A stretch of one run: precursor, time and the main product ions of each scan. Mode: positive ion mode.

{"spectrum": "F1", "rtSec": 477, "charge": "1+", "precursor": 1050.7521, "mz": [504.374,511.401,522.349,523.458,528.464,529.401,536.363,543.406,625.429,632.463,991.821], "intensity": [16.4,14.0,100.0,2.8,5.1,95.4,5.1,6.3,20.5,25.0,1.9]}

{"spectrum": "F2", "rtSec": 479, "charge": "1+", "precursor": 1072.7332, "mz": [104.107,146.984,254.181,264.757,323.966,339.292,404.972,421.937,473.472,485.266,492.310,544.340,551.383,653.002], "intensity": [100.0,2.5,3.4,2.8,2.6,5.2,2.8,2.6,2.6,72.8,72.5,30.2,31.6,2.4]}

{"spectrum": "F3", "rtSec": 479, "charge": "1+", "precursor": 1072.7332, "mz": [485.218,491.488,492.301,536.437,538.454,542.287,543.526,544.325,545.344,551.325,625.421,632.595,969.640,996.850], "intensity": [25.2,3.5,18.9,6.3,1.0,1.3,11.4,100.0,3.4,96.2,5.3,4.0,1.1,1.1]}

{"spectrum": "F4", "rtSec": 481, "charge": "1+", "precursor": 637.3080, "mz": [525.220,581.175,581.857], "intensity": [11.8,84.3,100.0]}

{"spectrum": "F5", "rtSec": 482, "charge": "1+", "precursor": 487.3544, "mz": [346.654,426.326,467.856,469.340,470.016], "intensity": [100.0,9.1,1.1,71.6,43.7]}

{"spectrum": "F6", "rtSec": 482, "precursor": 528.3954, "mz": [184.001,450.926,470.769,497.379,506.297,509.449,510.428,511.413], "intensity": [29.2,1.0,1.5,1.8,1.4,3.8,100.0,11.1]}

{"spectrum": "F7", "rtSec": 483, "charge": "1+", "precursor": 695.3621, "mz": [184.074,185.007,341.213,417.325,478.422,521.278,531.356,536.428,613.256,631.584,635.618,639.600,659.093,677.637], "intensity": [100.0,25.4,12.6,16.9,16.5,14.2,34.8,12.6,48.6,14.4,49.1,25.1,12.4,27.5]}

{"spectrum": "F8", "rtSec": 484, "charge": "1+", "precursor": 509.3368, "mz": [146.078,164.078,184.178,367.381,368.378,386.400,447.502,449.360,453.438,465.539,467.453,490.459,491.400,492.417], "intensity": [1.4,3.1,3.9,17.4,46.9,8.9,39.5,2.1,3.1,42.9,3.2,8.5,100.0,1.8]}

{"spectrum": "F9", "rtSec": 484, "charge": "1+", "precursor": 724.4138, "mz": [177.122,193.042,265.057,291.346,321.367,397.313,524.451,582.403,637.415,661.527,666.618,705.676,706.572,707.542], "intensity": [11.0,10.2,11.9,8.4,9.7,10.6,7.7,12.5,30.0,9.4,8.9,11.2,96.8,100.0]}

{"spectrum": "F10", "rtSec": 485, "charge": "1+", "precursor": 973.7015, "mz": [346.275,469.378,486.178,487.330,488.397,634.956,912.609,955.659], "intensity": [14.0,20.4,4.2,100.0,1.4,1.1,4.5,1.4]}

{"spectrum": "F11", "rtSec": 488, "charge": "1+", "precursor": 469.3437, "mz": [141.071,155.011,159.081,169.077,227.048,239.048,257.058,272.298,283.110,315.341,337.026,346.337,413.057,469.344], "intensity": [17.5,37.8,14.5,8.7,17.2,44.5,5.4,15.9,6.7,24.9,8.7,7.2,100.0,44.5]}

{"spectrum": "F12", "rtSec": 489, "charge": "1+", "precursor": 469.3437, "mz": [155.033,271.324,272.280,315.366,346.393,348.422,413.032,413.920,424.669,425.676,426.302,450.339,451.323,452.337], "intensity": [4.0,3.2,10.1,7.5,3.4,2.5,38.2,1.3,2.9,11.1,100.0,2.3,10.0,1.8]}

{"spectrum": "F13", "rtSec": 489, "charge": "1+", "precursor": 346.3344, "mz": [81.007,93.098,97.121,107.131,111.096,121.105,122.112,135.076,149.094,153.106,173.122,254.287,272.331,328.384], "intensity": [29.1,16.9,22.2,15.8,11.7,47.5,13.4,50.0,26.4,13.1,11.6,46.3,100.0,47.1]}

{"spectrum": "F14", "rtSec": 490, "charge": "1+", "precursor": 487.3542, "mz": [346.354,347.343,426.310,427.322,468.700,469.483,470.365,471.154], "intensity": [6.9,37.4,1.4,4.2,1.3,11.1,100.0,1.2]}

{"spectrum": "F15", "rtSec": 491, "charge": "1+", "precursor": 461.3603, "mz": [99.112,140.999,197.044,255.130,284.356,295.323,307.245,356.265,403.365,429.431,442.389,443.457,444.217,452.193], "intensity": [10.7,12.8,7.0,10.4,6.2,8.7,7.9,7.8,5.9,8.6,6.1,100.0,16.0,9.1]}

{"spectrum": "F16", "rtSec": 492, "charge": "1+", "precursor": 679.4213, "mz": [265.213,291.358,301.206,353.327,378.318,401.276,621.583,660.452,661.549,662.518], "intensity": [6.6,3.9,10.7,4.4,3.4,48.4,3.8,5.6,100.0,71.6]}

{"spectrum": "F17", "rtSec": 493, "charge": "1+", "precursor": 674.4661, "mz": [459.355,460.434,461.438,489.409,527.427,531.411,545.274,583.456,600.063,601.229,613.442,639.515,656.479,657.359], "intensity": [15.1,25.9,26.2,10.5,10.2,23.7,100.0,17.3,20.8,98.3,11.3,23.7,17.2,51.6]}

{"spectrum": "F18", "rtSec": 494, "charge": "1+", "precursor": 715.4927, "mz": [157.937,283.044,357.291,612.245,617.601,627.437,633.081,634.318,639.394,657.292,669.129,686.376,697.512,698.579], "intensity": [28.1,29.2,33.6,41.0,34.0,66.2,74.9,27.1,41.1,94.8,68.5,32.7,37.0,100.0]}

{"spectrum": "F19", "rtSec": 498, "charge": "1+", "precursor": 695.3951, "mz": [308.306,505.435,555.309,579.501,591.685,613.432,634.843,635.507,637.993,639.460,653.311,665.476,677.869,678.642], "intensity": [37.5,30.2,35.7,51.6,29.5,53.0,29.1,34.3,34.7,100.0,37.1,36.1,62.5,43.3]}

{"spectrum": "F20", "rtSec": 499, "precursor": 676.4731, "mz": [184.014,399.303,435.061,491.266,544.823,546.263,547.372,603.191,636.610,640.539,657.836,658.580,659.289,659.928], "intensity": [100.0,9.1,6.0,6.4,13.1,15.2,18.9,31.5,7.6,10.1,14.5,16.2,43.1,8.2]}

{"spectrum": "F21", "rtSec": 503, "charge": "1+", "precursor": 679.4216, "mz": [133.088,203.951,210.760,291.080,292.238,292.741,324.083,333.800,492.776,651.509,679.420], "intensity": [1.3,0.6,0.7,0.7,1.1,0.6,0.7,0.7,0.6,0.7,100.0]}

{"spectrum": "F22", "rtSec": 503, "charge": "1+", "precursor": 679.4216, "mz": [291.313,292.174,336.342,535.505,536.441,585.320,597.269,618.335,618.998,653.141,660.782,661.585,662.500,667.849], "intensity": [4.2,2.8,5.2,2.2,5.4,2.1,3.4,3.4,3.5,2.1,13.0,23.7,100.0,3.0]}

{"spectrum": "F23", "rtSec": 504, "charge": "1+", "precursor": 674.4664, "mz": [439.379,451.519,470.328,524.926,531.423,589.044,589.895,592.432,593.082,599.794,615.230,631.379,656.654,657.625], "intensity": [26.1,42.3,26.0,28.1,100.0,41.6,27.6,28.4,31.6,30.9,50.3,58.2,46.7,64.5]}

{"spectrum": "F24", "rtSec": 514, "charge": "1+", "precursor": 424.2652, "mz": [105.024,225.091,301.155,329.199,407.360], "intensity": [11.5,34.7,100.0,9.4,2.0]}

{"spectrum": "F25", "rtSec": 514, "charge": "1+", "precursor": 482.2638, "mz": [104.107,142.856,167.981,184.074,184.823,233.106,283.178,420.924,421.211,431.934,439.220,482.263], "intensity": [17.2,1.1,41.8,3.1,1.0,1.1,1.4,1.5,100.0,1.0,4.4,70.6]}

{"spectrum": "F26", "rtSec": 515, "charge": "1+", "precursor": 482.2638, "mz": [104.130,167.934,283.284,421.298,422.436,439.390,464.465,465.394,469.924], "intensity": [3.6,11.4,1.8,100.0,1.6,1.2,2.7,11.5,2.0]}

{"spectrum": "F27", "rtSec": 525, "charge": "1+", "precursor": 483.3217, "mz": [103.853,152.929,171.062,227.198,350.238,351.358,401.089,407.106,422.216,423.359,425.071,427.476,466.256,467.336], "intensity": [13.9,11.1,52.6,100.0,11.4,13.1,38.5,11.1,20.6,16.9,14.4,11.8,86.7,13.9]}

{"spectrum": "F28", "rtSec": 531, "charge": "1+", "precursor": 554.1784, "mz": [268.317,287.253,378.360,409.367,467.492,483.724,495.357,496.474,510.260,511.388,525.512,526.734,536.671,537.523], "intensity": [27.4,6.4,8.7,11.7,13.2,7.2,8.5,10.0,9.1,34.4,27.9,9.8,12.7,100.0]}

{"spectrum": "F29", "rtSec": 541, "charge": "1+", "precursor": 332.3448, "mz": [84.999,87.113,88.041,102.085,103.083,137.028,178.000,234.118,253.184,256.144,274.118,275.024,288.302,315.337], "intensity": [28.4,25.3,36.2,27.3,11.4,10.3,36.6,13.4,31.1,19.9,27.2,33.6,45.6,100.0]}

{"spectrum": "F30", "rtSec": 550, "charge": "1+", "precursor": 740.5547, "mz": [177.054,309.253,335.345,353.331,397.292,415.316,441.324,485.517,617.414,635.446,679.637,721.816,722.932,723.565], "intensity": [1.5,100.0,1.6,5.8,1.4,1.5,2.9,1.6,1.2,1.6,1.5,3.5,22.3,99.8]}

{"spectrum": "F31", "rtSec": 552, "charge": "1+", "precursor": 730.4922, "mz": [379.279,489.293,527.338,545.159,583.460,600.123,601.261,639.518,656.161,657.303,695.412,712.138,713.507,714.169], "intensity": [6.4,6.5,13.2,41.1,31.0,17.0,100.0,8.4,5.0,6.2,6.2,6.3,70.0,3.9]}

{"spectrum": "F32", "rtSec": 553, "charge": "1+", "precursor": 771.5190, "mz": [420.080,529.270,530.243,547.238,586.260,642.084,652.686,689.252,698.696,711.386,713.227,727.347,735.467,753.647], "intensity": [20.9,45.7,100.0,11.1,30.0,9.1,20.5,18.4,12.3,15.3,23.9,9.6,8.9,21.9]}

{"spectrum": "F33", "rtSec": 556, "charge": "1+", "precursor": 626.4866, "mz": [283.269,327.376,415.339,591.435,607.658,608.818,609.508,610.161], "intensity": [58.3,1.1,4.4,1.1,3.3,13.1,100.0,3.1]}

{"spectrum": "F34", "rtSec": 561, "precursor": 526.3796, "mz": [124.980,184.000,185.091,186.069,199.110,283.237,465.335,466.322,469.166,480.538,506.476,507.406,508.378,509.424], "intensity": [1.9,41.6,12.5,7.3,10.6,17.2,1.8,2.7,1.6,1.5,2.9,95.6,100.0,9.9]}

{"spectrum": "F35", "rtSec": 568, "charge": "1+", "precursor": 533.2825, "mz": [225.188,325.243,369.058,451.247,459.338,473.309,474.394,475.330,488.884,491.362,497.334,515.382,516.481,521.949], "intensity": [25.6,15.3,9.4,22.4,11.8,100.0,47.3,11.4,19.0,10.4,25.6,60.2,37.3,41.1]}

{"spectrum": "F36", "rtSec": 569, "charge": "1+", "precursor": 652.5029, "mz": [177.090,309.258,310.034,353.296,441.363,547.495,591.507,617.273,633.751,634.875,635.521], "intensity": [1.6,66.0,1.4,2.0,3.0,1.5,1.5,2.2,2.7,16.8,100.0]}

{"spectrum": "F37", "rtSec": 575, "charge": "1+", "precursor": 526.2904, "mz": [167.980,185.990,465.237,465.284,483.248,526.290], "intensity": [27.3,2.4,100.0,1.9,3.8,83.2]}

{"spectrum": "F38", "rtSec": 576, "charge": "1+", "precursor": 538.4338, "mz": [283.198,397.324,505.086,519.792,520.737,521.362], "intensity": [35.4,1.2,1.6,3.5,13.0,100.0]}

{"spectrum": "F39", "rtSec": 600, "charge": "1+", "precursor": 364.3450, "mz": [103.094,121.136,135.144,149.135,252.279,253.302,254.287,272.301,289.262,290.296,344.415,345.355,346.345], "intensity": [1.8,1.2,1.4,1.0,2.0,6.8,24.1,100.0,5.6,70.0,2.4,16.5,60.1]}

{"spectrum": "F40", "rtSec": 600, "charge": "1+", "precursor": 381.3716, "mz": [172.113,190.052,194.894,277.076,316.881,323.963,363.081], "intensity": [80.7,90.3,90.4,88.0,90.1,100.0,88.9]}

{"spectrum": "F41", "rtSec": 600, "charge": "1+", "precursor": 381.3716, "mz": [97.088,123.023,127.071,137.107,177.218,217.240,307.193,321.322,322.121,323.086,325.311,344.747,363.353,364.404], "intensity": [1.9,2.1,1.8,1.7,2.7,1.6,3.5,9.4,1.7,3.3,3.1,1.3,41.6,100.0]}

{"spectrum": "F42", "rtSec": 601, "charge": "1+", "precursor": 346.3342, "mz": [95.077,96.083,97.093,99.103,107.148,111.135,112.104,121.091,135.106,136.114,270.302,272.334,290.340,328.373], "intensity": [3.8,3.6,5.1,4.1,3.7,3.8,3.2,12.4,10.2,3.3,4.7,100.0,14.3,11.7]}

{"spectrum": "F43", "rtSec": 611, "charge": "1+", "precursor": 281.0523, "mz": [69.074,105.035,157.159,161.014,169.195,189.240,197.008,204.908,223.031,245.273,246.182,249.232,263.261,264.267], "intensity": [7.7,20.6,17.5,14.7,14.0,17.3,9.4,20.1,15.4,46.4,11.6,12.6,100.0,18.1]}

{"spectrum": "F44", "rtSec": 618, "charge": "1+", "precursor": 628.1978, "mz": [223.146,341.311,355.189,371.161,445.186,450.552,510.541,546.215,555.482,568.436,570.249,593.027,610.453,611.607], "intensity": [57.3,29.0,25.1,60.8,53.6,25.0,70.4,47.2,48.9,43.1,42.3,55.5,85.2,100.0]}

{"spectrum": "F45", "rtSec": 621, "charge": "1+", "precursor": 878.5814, "mz": [527.417,577.569,583.510,605.546,637.470,675.504,692.712,693.548,731.536,748.252,749.310,787.690,805.428,843.711], "intensity": [20.9,7.9,7.2,6.3,18.7,15.7,33.6,60.4,58.3,19.4,100.0,13.4,7.5,28.2]}

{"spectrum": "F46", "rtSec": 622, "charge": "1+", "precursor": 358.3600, "mz": [88.086,106.105,107.135,145.130,248.255,264.249,272.204,298.329,358.356], "intensity": [10.5,23.7,8.1,21.7,10.7,10.8,9.3,16.1,100.0]}

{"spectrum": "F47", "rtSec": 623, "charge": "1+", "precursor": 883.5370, "mz": [443.263,575.286,583.395,599.564,605.309,606.335,626.402,631.486,640.546,661.445,801.137,841.494], "intensity": [7.4,12.4,6.4,4.9,100.0,10.9,3.9,3.5,5.3,44.6,6.2,3.5]}

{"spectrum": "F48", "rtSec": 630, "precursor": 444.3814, "mz": [177.129,262.257,271.130,275.884,311.383,339.406,352.289,356.320,357.405,362.983,386.381,413.818,426.342,429.298], "intensity": [16.3,15.1,16.0,15.8,100.0,82.7,22.4,26.2,16.1,27.9,85.3,25.6,58.9,48.9]}

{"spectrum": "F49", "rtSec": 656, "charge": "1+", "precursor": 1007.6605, "mz": [701.287,707.321,723.667,731.643,853.688,889.565,920.604,922.496,923.295,925.198,938.852,939.457,947.589,949.718], "intensity": [83.2,30.8,47.8,32.7,33.4,37.3,61.6,63.1,66.5,87.8,40.0,39.1,100.0,72.0]}

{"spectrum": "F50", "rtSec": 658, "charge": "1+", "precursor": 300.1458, "mz": [118.931,125.108,126.972,202.066,248.989,268.266,282.243,282.281,290.718,300.146], "intensity": [0.5,0.6,0.5,0.5,0.5,0.6,1.1,0.6,0.5,100.0]}

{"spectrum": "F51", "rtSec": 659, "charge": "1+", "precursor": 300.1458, "mz": [99.073,140.112,168.112,170.047,183.224,211.072,243.263,256.249,256.865,264.279,268.317,273.219,281.178,283.279], "intensity": [4.2,8.6,17.9,6.9,12.7,11.1,8.1,6.6,10.6,8.5,100.0,22.5,8.2,86.1]}

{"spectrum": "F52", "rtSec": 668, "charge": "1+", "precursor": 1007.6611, "mz": [625.150,701.249,741.868,837.264,888.933,891.742,922.509,925.073,925.726,939.499,947.706,949.612,971.407,988.565], "intensity": [57.0,57.2,46.9,64.2,42.5,77.6,47.0,100.0,85.1,57.0,45.0,64.9,37.5,39.6]}

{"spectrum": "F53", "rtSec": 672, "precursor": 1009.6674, "mz": [628.379,763.696,845.330,853.032,876.528,893.936,899.643,919.664,924.821,927.418,941.620,951.601,963.421,978.375], "intensity": [27.3,48.5,48.0,30.2,43.2,60.0,28.9,63.4,95.9,100.0,25.4,82.4,53.9,71.1]}

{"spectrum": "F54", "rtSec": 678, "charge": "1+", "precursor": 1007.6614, "mz": [412.788,623.041,715.231,761.514,815.291,821.053,843.409,867.348,891.417,925.750,947.064,948.751,949.986,989.778], "intensity": [10.5,10.8,22.2,11.0,21.1,25.6,14.7,25.5,20.4,100.0,29.6,23.8,19.0,12.3]}

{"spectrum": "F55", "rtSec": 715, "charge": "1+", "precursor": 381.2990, "mz": [380.352,380.387,380.439,381.299,381.354,381.392], "intensity": [100.0,0.9,0.8,77.4,23.2,0.8]}

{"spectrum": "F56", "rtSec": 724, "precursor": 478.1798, "mz": [182.081,256.118,297.116,311.230,318.200,366.296,371.076,420.043,428.362,432.346,442.247,460.131,461.246,469.371], "intensity": [5.0,5.9,10.1,8.7,10.3,6.5,79.4,24.8,4.8,4.6,5.5,7.3,100.0,13.3]}

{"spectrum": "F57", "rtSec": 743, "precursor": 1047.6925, "mz": [687.120,691.222,781.096,829.599,844.612,901.792,929.583,956.893,965.462,975.991,983.266,989.563,1009.539,1031.086], "intensity": [29.5,59.2,13.8,20.1,43.1,14.0,14.1,33.7,82.4,27.0,29.3,15.9,21.7,100.0]}

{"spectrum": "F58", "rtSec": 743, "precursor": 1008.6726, "mz": [655.215,677.541,709.482,710.474,711.497,732.393,733.663,765.669,766.366,767.223,805.662,821.344,822.530,823.518], "intensity": [18.3,13.4,23.8,25.6,49.5,24.6,16.4,44.6,45.3,100.0,36.9,36.0,51.0,82.3]}

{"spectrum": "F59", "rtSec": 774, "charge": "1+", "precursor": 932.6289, "mz": [598.399,633.670,672.334,686.669,694.480,768.814,789.675,847.493,850.585,858.617,876.901,896.319,900.364,914.555], "intensity": [50.1,30.7,40.9,51.8,29.2,19.7,19.6,100.0,69.9,28.0,22.4,27.3,42.7,23.8]}

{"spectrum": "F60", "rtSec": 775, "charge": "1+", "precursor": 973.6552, "mz": [279.112,463.187,481.290,537.182,555.291,617.220,635.352,728.075,826.529,888.520,913.830,914.645,915.633,955.662], "intensity": [5.0,14.9,6.5,8.5,100.0,19.4,22.0,3.9,9.1,11.3,21.9,4.8,13.3,52.7]}

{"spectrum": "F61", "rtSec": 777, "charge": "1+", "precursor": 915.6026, "mz": [263.082,419.249,503.355,530.350,617.440,631.551,663.182,753.088,771.218,815.174,828.740,833.559,857.444,897.527], "intensity": [23.6,33.5,49.1,38.4,29.5,26.8,25.2,29.7,29.7,32.5,34.7,21.7,100.0,54.9]}

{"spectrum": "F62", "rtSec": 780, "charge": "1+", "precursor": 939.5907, "mz": [630.479,631.489,637.457,638.477,639.553,659.526,660.393,661.469,662.510], "intensity": [3.7,12.9,8.4,18.5,13.8,14.8,33.0,100.0,6.7]}

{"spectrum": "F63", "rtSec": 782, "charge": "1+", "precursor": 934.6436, "mz": [527.399,675.253,692.914,693.531,731.535,747.723,748.902,749.533,787.423,852.478,860.758,874.126,876.697,899.769], "intensity": [28.0,16.4,16.5,59.0,75.7,29.8,100.0,84.4,28.6,23.8,17.0,16.0,27.1,49.2]}

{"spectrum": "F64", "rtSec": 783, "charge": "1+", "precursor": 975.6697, "mz": [383.164,556.328,692.122,711.665,743.645,772.957,843.477,875.978,890.576,893.284,909.687,917.736,931.263,957.303], "intensity": [55.6,39.6,39.0,40.8,82.9,70.9,43.0,51.0,100.0,37.9,55.9,48.7,94.7,76.2]}

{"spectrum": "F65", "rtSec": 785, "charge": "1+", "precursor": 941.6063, "mz": [631.582,632.533,633.505,640.555,661.549,662.562,663.559], "intensity": [5.4,11.3,4.1,3.7,40.8,100.0,33.2]}

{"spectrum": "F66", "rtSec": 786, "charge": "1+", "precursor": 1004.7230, "mz": [527.603,639.433,650.479,693.440,731.487,749.850,758.602,762.918,803.712,816.798,842.636,944.704,946.388,977.218], "intensity": [100.0,41.1,64.2,32.3,47.3,51.8,33.5,59.3,46.5,45.3,36.1,54.8,60.4,70.7]}

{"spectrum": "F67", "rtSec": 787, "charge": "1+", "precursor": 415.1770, "mz": [107.046,119.103,149.050,159.102,171.069,189.094,201.060,213.159,219.096,231.102,249.136,267.100,309.154,397.282], "intensity": [67.8,11.1,15.0,54.3,9.9,9.4,31.1,13.1,47.7,31.8,66.0,12.4,100.0,9.1]}

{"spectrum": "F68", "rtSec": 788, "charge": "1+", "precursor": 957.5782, "mz": [313.327,491.712,665.534,679.575,693.626,696.539,697.616,871.499,872.984,897.417,913.448,915.933,926.662,927.619], "intensity": [65.4,46.1,88.8,48.4,40.6,35.6,100.0,49.2,79.6,39.5,42.6,67.1,37.4,85.3]}

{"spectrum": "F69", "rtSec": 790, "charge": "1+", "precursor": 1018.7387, "mz": [583.319,663.452,674.806,677.635,695.472,741.455,804.537,860.222,902.726,924.377,925.718,955.543,957.624,958.583], "intensity": [13.9,16.1,15.8,11.0,20.2,14.4,13.5,18.3,12.8,9.9,25.0,100.0,27.1,47.0]}

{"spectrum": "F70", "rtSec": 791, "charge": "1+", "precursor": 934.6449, "mz": [527.556,583.391,637.236,675.581,693.307,731.456,747.843,748.754,749.461,787.632,804.760,805.659,843.623,899.727], "intensity": [23.2,11.8,22.9,17.5,36.5,75.2,24.8,21.8,100.0,25.8,13.6,20.2,24.1,47.1]}

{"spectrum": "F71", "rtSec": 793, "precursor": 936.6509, "mz": [631.554,637.429,638.418,659.489,661.524,693.884,694.597,695.434,732.592,733.560,749.139,750.708,751.570,901.743], "intensity": [16.1,27.4,27.6,43.8,43.2,20.0,35.5,43.8,20.1,65.4,30.5,65.9,100.0,62.6]}

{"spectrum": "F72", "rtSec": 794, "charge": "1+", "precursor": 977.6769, "mz": [259.207,311.259,477.364,618.352,639.557,697.539,699.358,803.909,895.583,917.880,919.574,947.389,951.639,959.604], "intensity": [34.5,23.5,31.6,26.1,57.4,53.0,47.8,38.6,100.0,56.4,46.7,24.1,33.4,43.4]}

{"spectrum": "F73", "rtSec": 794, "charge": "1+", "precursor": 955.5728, "mz": [621.459,661.628,677.447,694.578,843.561,870.510,897.465,898.892,899.619,917.777,919.782,925.886,927.948,937.819], "intensity": [2.3,3.8,10.8,1.6,8.9,2.0,1.5,12.3,100.0,2.2,1.6,2.1,2.6,2.5]}

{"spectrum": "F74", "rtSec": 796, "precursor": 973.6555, "mz": [321.249,387.356,432.338,615.413,713.021,785.645,825.778,891.740,897.550,913.157,915.458,916.485,943.088,943.800], "intensity": [80.7,69.8,75.6,48.3,76.9,66.3,100.0,79.7,46.0,67.6,47.7,50.0,62.4,42.2]}

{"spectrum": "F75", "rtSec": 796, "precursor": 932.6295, "mz": [271.088,525.446,604.676,636.373,672.577,676.455,774.965,787.597,847.120,872.792,874.693,897.694,900.498,915.469], "intensity": [9.5,23.2,9.7,9.8,24.5,17.1,12.5,100.0,10.3,17.3,17.0,15.9,80.7,36.0]}

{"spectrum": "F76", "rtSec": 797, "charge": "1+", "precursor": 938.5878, "mz": [259.150,629.503,630.460,631.350,632.395,637.681,638.393,659.424,660.448,661.451,662.469,896.659], "intensity": [6.3,4.5,5.9,5.7,6.7,16.5,16.7,61.7,100.0,41.4,46.7,4.6]}

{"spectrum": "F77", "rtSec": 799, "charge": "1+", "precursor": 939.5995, "mz": [443.264,527.550,627.165,631.570,632.459,661.597,662.442,785.648,853.792,855.987,858.537,882.520,884.649,905.262], "intensity": [3.0,4.8,3.7,3.4,17.0,68.0,100.0,2.6,3.7,3.4,32.6,4.6,3.6,2.6]}

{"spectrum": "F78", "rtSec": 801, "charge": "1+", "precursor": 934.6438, "mz": [310.057,427.196,593.090,607.188,693.394,731.507,749.172,804.508,842.983,844.059,848.666,852.599,874.366,902.589], "intensity": [21.6,24.5,21.5,20.1,17.2,28.4,25.7,19.0,17.0,31.3,20.3,40.9,87.9,100.0]}

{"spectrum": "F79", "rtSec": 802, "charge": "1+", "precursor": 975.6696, "mz": [379.298,437.334,621.556,676.570,785.240,829.683,859.104,876.065,893.442,916.547,917.564,919.652,931.225,954.339], "intensity": [32.9,28.1,51.3,21.0,39.1,14.0,28.2,9.9,59.4,16.8,100.0,22.7,19.6,23.8]}

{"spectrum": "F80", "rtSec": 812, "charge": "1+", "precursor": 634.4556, "mz": [121.065,133.087,147.080,165.091,177.112,184.074,247.207,247.950,273.222,291.233,545.202,566.992,613.057,628.832], "intensity": [16.6,100.0,14.7,19.8,30.8,48.0,38.4,6.7,7.1,61.9,9.8,7.0,6.8,7.0]}

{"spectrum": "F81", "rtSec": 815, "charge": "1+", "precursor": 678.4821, "mz": [133.087,147.082,154.850,159.867,165.093,177.115,184.074,247.206,251.164,291.233,329.396,482.976,488.101,650.012], "intensity": [50.3,9.2,4.9,4.7,12.3,11.9,100.0,26.9,4.9,32.2,4.7,5.0,4.9,4.8]}

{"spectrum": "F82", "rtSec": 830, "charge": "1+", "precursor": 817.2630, "mz": [283.039,313.363,415.306,433.266,487.205,505.327,748.401,757.621,758.681,759.381,784.669,787.154,799.468,800.493], "intensity": [18.9,5.6,7.1,100.0,12.4,62.3,6.4,12.0,7.6,18.6,5.4,18.4,79.1,7.2]}

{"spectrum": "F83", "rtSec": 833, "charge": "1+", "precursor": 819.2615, "mz": [184.078,209.092,433.362,434.195,459.333,481.296,505.338,506.254,737.406,784.630,785.609,800.554,801.695,802.979], "intensity": [15.6,6.7,22.6,24.4,10.1,14.2,14.9,6.0,8.4,27.2,15.8,100.0,46.4,7.4]}

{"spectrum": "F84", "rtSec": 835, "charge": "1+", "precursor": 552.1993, "mz": [115.122,153.195,183.221,277.713,286.260,302.165,303.122,367.085,369.257,461.477], "intensity": [58.3,73.1,58.9,73.6,70.5,100.0,66.3,62.4,72.3,68.7]}

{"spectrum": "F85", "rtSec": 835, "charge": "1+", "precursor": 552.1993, "mz": [97.054,239.218,264.299,297.181,371.046,474.572,489.791,490.737,492.550,496.283,499.550,533.771,535.280,535.935], "intensity": [5.2,17.3,5.9,7.9,6.9,5.3,5.4,5.8,8.4,12.4,4.7,26.3,100.0,8.6]}

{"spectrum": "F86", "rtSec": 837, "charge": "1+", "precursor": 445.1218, "mz": [192.019,216.180,285.149,307.222,310.274,319.171,340.387,341.093,361.324,371.181,387.336,426.326,427.390,428.993], "intensity": [3.0,2.3,2.9,2.8,2.3,2.8,3.0,14.7,2.9,3.6,5.2,2.6,15.8,100.0]}

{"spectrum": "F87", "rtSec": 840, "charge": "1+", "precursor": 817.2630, "mz": [184.073,407.343,415.333,425.273,433.254,437.285,461.165,487.356,505.300,632.625,757.556,798.678,799.559,800.517], "intensity": [10.5,8.2,12.8,13.0,39.2,15.5,7.4,30.5,75.6,10.6,12.8,13.5,100.0,17.4]}

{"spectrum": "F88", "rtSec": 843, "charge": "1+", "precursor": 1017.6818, "mz": [309.297,354.424,365.187,655.348,873.314,899.377,901.784,918.229,935.714,957.715,959.896,981.395,998.693,1017.667], "intensity": [60.9,24.0,23.9,30.1,44.9,25.5,34.1,88.7,35.0,24.1,33.0,28.0,36.4,100.0]}

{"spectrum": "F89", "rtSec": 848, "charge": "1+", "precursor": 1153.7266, "mz": [265.260,422.197,797.185,821.668,856.195,879.809,903.334,1010.500,1036.549,1067.097,1068.335,1095.383,1117.545,1129.435], "intensity": [44.2,42.0,70.0,50.0,59.4,78.6,67.1,100.0,55.1,46.4,59.0,89.1,88.7,71.8]}

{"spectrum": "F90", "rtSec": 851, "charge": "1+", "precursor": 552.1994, "mz": [221.190,238.113,239.276,281.208,355.135,370.402,371.089,420.322,440.333,445.195,490.495,533.659,534.638,535.417], "intensity": [15.7,7.8,19.7,5.4,14.5,5.7,100.0,5.1,5.3,48.4,11.6,11.8,12.4,15.0]}

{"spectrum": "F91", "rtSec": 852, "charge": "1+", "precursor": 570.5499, "mz": [123.082,135.162,137.146,153.197,181.168,207.238,225.242,254.275,272.311,299.314,371.325,496.571,552.303,553.467], "intensity": [5.9,10.5,7.0,6.4,5.1,8.3,56.4,21.6,100.0,4.1,6.9,7.8,6.3,17.0]}

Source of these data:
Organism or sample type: Homo sapiens
MS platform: LTQ Orbitrap Velos
Preparation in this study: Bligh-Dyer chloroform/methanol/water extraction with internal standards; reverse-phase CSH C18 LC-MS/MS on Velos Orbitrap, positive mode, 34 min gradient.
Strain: HEK293T
Material: cells
Treatment: viral protein NSP1 plasmid
Time: 48 h
Study: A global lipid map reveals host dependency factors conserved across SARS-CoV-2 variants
